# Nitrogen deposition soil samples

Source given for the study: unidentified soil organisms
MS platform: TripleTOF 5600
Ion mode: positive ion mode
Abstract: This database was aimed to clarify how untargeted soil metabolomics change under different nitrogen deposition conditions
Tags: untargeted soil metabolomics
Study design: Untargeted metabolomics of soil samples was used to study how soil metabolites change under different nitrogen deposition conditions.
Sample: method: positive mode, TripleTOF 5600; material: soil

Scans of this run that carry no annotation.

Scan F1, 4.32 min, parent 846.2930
{"data": [[811.271,100.0],[539.153,89.1],[177.055,51.9],[811.238,50.0],[569.154,48.1],[569.176,41.9],[599.192,28.6],[829.262,28.1],[319.083,26.7],[397.138,25.9],[221.081,21.3],[147.044,16.6],[427.142,13.4],[251.095,12.4],[846.287,11.3],[423.137,10.7],[367.119,10.0],[349.084,9.7],[145.031,7.8],[635.229,3.3],[173.047,1.7]]}

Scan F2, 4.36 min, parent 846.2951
{"data": [[569.160,100.0],[811.261,82.6],[539.155,74.2],[319.080,40.2],[177.056,26.0],[147.043,19.4],[393.125,18.8],[591.180,17.3],[811.319,16.9],[539.177,16.5],[251.088,15.9],[367.123,13.6],[221.088,10.6],[349.093,9.9],[397.119,9.4],[599.160,8.7],[397.137,4.7],[173.049,3.1],[145.026,2.9],[221.078,2.6]]}

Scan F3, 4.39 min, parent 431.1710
{"data": [[307.093,100.0],[193.084,85.4],[215.081,77.2],[385.131,68.9],[163.077,56.0],[219.077,51.9],[327.111,47.6],[137.062,46.2],[261.099,42.5],[103.058,35.6],[133.066,30.4],[179.065,23.5],[247.076,13.8],[187.075,12.0]]}

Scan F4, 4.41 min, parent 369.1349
{"data": [[123.043,100.0],[327.129,67.7],[351.117,58.5],[291.163,42.6],[193.085,17.3],[67.052,15.3],[321.079,11.2],[93.072,6.0]]}

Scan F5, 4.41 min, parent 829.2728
{"data": [[397.122,100.0],[811.277,44.8],[367.125,41.5],[569.170,37.5],[539.152,36.5],[147.046,29.8],[177.053,28.8],[393.110,19.5],[145.027,14.2],[221.088,11.7],[811.317,11.2],[765.186,10.9],[569.154,9.4],[251.082,3.1]]}

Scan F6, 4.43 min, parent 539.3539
{"data": [[423.258,100.0],[283.051,58.8],[310.175,53.5],[395.264,43.6],[539.353,37.7],[522.340,37.2],[282.051,36.9],[310.189,28.6],[86.099,24.4],[284.046,21.9],[72.083,21.4],[149.064,17.9],[147.067,15.8],[506.098,14.6],[261.151,13.1],[164.068,10.4],[433.140,10.2],[418.033,10.0],[281.055,8.2],[522.113,7.4],[225.064,7.3],[213.162,7.1],[477.129,7.1],[196.079,6.8],[185.167,6.6],[395.278,6.5],[147.058,5.9],[302.055,5.7]]}

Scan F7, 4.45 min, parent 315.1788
{"data": [[315.177,100.0],[283.095,19.7],[165.067,10.1],[209.098,9.1],[137.063,7.3],[169.031,6.1],[167.085,6.1],[161.056,6.0],[255.103,5.0],[84.961,4.3],[107.047,1.6]]}

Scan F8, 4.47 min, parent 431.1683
{"data": [[277.113,100.0],[307.096,83.4],[332.185,63.9],[137.061,61.5],[161.059,60.4],[215.068,51.4],[193.087,41.7],[367.124,38.4],[297.078,34.5],[103.056,30.5],[214.918,29.4],[339.124,27.7],[325.154,27.1],[321.114,26.9],[179.068,26.8],[177.056,26.6],[167.069,25.9],[153.055,24.8],[236.089,23.1],[231.098,22.8],[189.091,20.7],[399.146,20.0],[395.228,19.9],[339.099,18.4],[295.136,17.2],[286.162,16.9],[259.116,16.1],[105.073,15.4]]}

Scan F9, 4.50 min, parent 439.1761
{"data": [[179.035,100.0],[367.120,81.7],[153.018,79.4],[439.171,50.3],[215.105,44.3],[189.090,22.4],[187.115,17.0],[243.138,16.9],[199.110,16.4],[307.090,16.3],[421.176,15.9],[349.068,14.5],[161.097,13.8],[185.098,13.7],[121.075,13.6],[151.038,13.3],[253.124,12.3],[375.052,12.0],[342.167,11.5],[201.125,11.0],[421.076,9.5],[403.119,9.3],[394.208,9.2],[201.088,8.8],[197.102,8.7],[193.101,8.6],[277.127,7.7],[267.132,7.6]]}

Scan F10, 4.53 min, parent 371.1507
{"data": [[371.150,100.0],[123.044,90.8],[266.999,51.1],[355.071,40.1],[73.049,26.7],[250.968,22.7],[311.095,20.3],[281.055,19.9],[237.112,18.3],[147.044,13.5],[353.100,11.8],[295.057,8.1],[299.092,7.6],[149.047,7.3],[353.140,5.9],[325.098,4.7],[137.058,4.7],[95.051,4.6],[129.055,4.6],[248.988,4.4],[268.983,4.3],[205.092,4.3],[177.052,3.7],[355.092,3.6],[285.012,3.5],[111.047,3.5],[231.098,3.2],[119.087,3.0]]}

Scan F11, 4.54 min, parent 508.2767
{"data": [[508.273,100.0],[187.096,20.2],[473.258,18.1],[491.296,16.4],[455.237,15.8],[131.047,12.7],[467.062,12.0],[409.094,11.2],[388.207,10.9],[46.067,10.0],[283.091,9.3],[137.059,8.7],[237.071,8.5],[366.210,7.1],[153.027,6.9],[325.092,6.7],[299.207,6.4],[255.133,5.9],[221.116,5.5],[119.089,4.0],[445.244,3.9],[46.076,3.8],[215.107,2.7]]}

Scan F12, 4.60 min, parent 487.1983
{"data": [[411.140,100.0],[161.062,48.9],[221.125,26.8],[217.083,21.3],[470.200,20.9],[469.168,20.8],[343.192,17.8],[411.162,14.6],[381.080,14.1],[175.041,12.7],[441.180,10.1],[393.136,9.5],[163.042,9.2],[203.106,6.9],[147.044,2.9],[59.052,1.8]]}

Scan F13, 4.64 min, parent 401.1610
{"data": [[151.042,100.0],[355.119,82.2],[153.055,80.4],[123.045,72.6],[329.104,59.4],[137.058,38.3],[337.106,20.0],[177.051,14.5],[107.047,11.3]]}

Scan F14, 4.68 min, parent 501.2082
{"data": [[367.115,100.0],[307.099,45.7],[339.132,36.0],[189.093,35.9],[245.078,30.6],[107.052,27.0],[167.071,16.9],[371.142,12.6],[121.103,7.2]]}

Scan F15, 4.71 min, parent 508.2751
{"data": [[508.277,100.0],[377.183,27.1],[155.071,21.3],[46.067,21.0],[473.206,16.5],[259.122,16.3],[173.083,11.7],[205.101,10.9],[291.138,9.7],[291.147,9.7],[69.038,8.4],[229.123,5.8],[463.210,5.5],[59.051,1.9]]}

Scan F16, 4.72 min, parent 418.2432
{"data": [[418.247,100.0],[46.067,38.9],[105.069,20.7],[147.052,16.4],[107.089,10.5],[88.079,3.2]]}

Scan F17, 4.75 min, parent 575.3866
{"data": [[575.389,100.0],[199.142,17.2],[185.170,16.6],[411.278,16.5],[312.232,16.2],[445.298,12.9],[171.147,8.0],[383.307,8.0],[205.092,5.8],[203.070,5.8],[120.080,5.6],[165.094,5.2],[86.098,4.7],[230.058,3.1],[219.151,3.0]]}

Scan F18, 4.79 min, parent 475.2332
{"data": [[327.089,100.0],[383.169,63.8],[233.088,49.8],[205.122,42.0],[383.144,28.6],[137.060,15.3],[179.033,8.7],[439.203,6.8],[345.088,6.1],[121.068,3.6]]}

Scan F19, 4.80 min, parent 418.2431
{"data": [[418.245,100.0],[46.069,84.1],[342.194,75.4],[80.050,17.5],[153.062,16.1],[134.105,15.1],[171.116,12.8],[168.074,12.7],[329.111,11.8],[229.088,9.9],[196.104,9.1],[70.065,8.2],[155.072,8.1],[401.126,6.5],[165.055,4.2],[123.078,3.6]]}

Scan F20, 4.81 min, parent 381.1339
{"data": [[381.132,100.0],[305.116,86.8],[349.102,37.7],[291.107,29.1],[305.083,24.4],[363.132,23.7],[351.108,23.3],[349.118,23.2],[229.126,18.8],[217.089,18.3],[306.074,16.3],[153.019,15.4],[149.096,11.4],[351.084,8.7],[79.054,8.3],[309.116,5.5]]}

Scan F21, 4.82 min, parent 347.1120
{"data": [[213.040,100.0],[182.992,58.5],[347.116,48.4],[198.019,44.7],[161.062,17.4],[154.994,17.1],[216.082,17.0],[180.006,15.5],[276.200,14.4],[67.057,10.6],[195.132,10.1],[135.120,10.1],[198.034,9.1],[105.069,7.4],[108.092,6.0],[93.068,5.6],[155.108,5.4],[133.097,5.0],[126.999,4.9],[85.063,4.0],[155.082,3.6],[147.119,3.5],[133.065,3.3],[109.101,3.0],[79.054,2.6],[165.053,1.9]]}

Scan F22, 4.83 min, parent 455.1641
{"data": [[455.161,100.0],[437.164,40.8],[437.248,16.3],[327.046,9.4],[239.087,8.1],[437.145,5.4],[214.925,3.8],[121.100,2.9]]}

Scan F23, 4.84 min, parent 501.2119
{"data": [[399.142,100.0],[245.086,78.4],[167.071,53.9],[219.070,29.6],[455.102,28.5],[230.059,20.2],[159.115,16.8],[233.091,15.3],[169.099,13.0],[107.049,6.9],[307.085,5.8],[265.086,5.4],[193.096,4.6]]}

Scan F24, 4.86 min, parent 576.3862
{"data": [[576.380,100.0],[463.303,41.5],[223.155,20.1],[246.243,18.1],[251.145,16.3],[378.224,15.0],[213.158,13.1],[364.240,12.2],[110.072,12.1],[178.132,10.3],[332.200,9.4],[435.312,8.0],[346.222,7.2],[155.093,6.4],[558.335,6.1],[215.072,5.6],[86.096,4.8],[247.200,4.0],[184.071,3.5],[164.124,3.3],[374.229,2.5],[227.179,1.9],[138.067,1.5]]}

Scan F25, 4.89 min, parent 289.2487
{"data": [[226.179,100.0],[208.170,80.6],[46.068,46.9],[84.963,9.8],[180.174,7.1],[93.070,5.1]]}

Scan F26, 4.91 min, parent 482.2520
{"data": [[209.130,100.0],[482.255,91.1],[446.117,87.6],[446.234,87.6],[358.139,78.5],[189.091,76.1],[326.167,74.9],[464.238,59.6],[84.083,44.4],[105.073,42.5],[155.087,25.8],[169.071,18.0],[101.060,13.9],[99.047,13.8]]}

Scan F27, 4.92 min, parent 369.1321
{"data": [[123.044,100.0],[229.084,56.3],[369.133,45.0],[235.097,21.5],[214.062,14.3],[341.150,9.3],[205.083,5.2],[137.059,5.0],[282.138,4.9],[339.080,4.5],[295.058,4.2],[147.045,3.7],[67.057,3.6],[259.064,3.4],[351.200,3.4],[95.051,3.4],[337.100,3.4],[327.125,3.3],[189.095,2.9],[107.053,2.8],[145.072,2.6],[217.088,2.5],[259.095,2.5],[205.051,2.2],[311.090,2.1],[245.078,2.1],[163.076,2.1],[305.157,2.1]]}

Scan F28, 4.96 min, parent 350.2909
{"data": [[350.293,100.0],[258.240,41.2],[132.103,10.1],[95.085,5.1],[198.221,4.9],[182.196,3.2],[166.107,3.0],[72.079,2.5],[45.036,2.4],[229.087,1.8]]}

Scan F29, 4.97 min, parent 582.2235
{"data": [[538.236,100.0],[353.144,34.5],[325.146,22.4],[582.223,17.8],[283.115,8.0],[137.059,5.5],[307.109,5.2],[184.094,4.8],[321.111,4.2],[479.163,3.9],[367.153,3.4],[185.104,3.2],[307.092,3.1],[293.123,3.0],[189.085,2.4],[381.139,2.3],[167.068,2.3],[161.060,2.3],[339.122,2.2],[239.069,1.8],[167.107,1.5],[131.049,1.4],[479.146,1.3],[338.126,1.1]]}

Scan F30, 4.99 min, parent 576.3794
{"data": [[576.387,100.0],[332.201,21.3],[350.214,16.8],[463.311,15.5],[261.159,12.3],[223.155,10.7],[157.134,6.8],[185.122,6.1],[445.303,5.7],[110.069,5.2],[364.228,5.1],[237.132,4.2],[233.166,4.1],[213.156,3.9],[209.142,3.9],[445.290,3.8],[364.258,3.4],[149.026,3.3],[261.178,2.9],[253.232,2.9],[209.128,2.6],[86.102,2.1],[86.095,1.3]]}
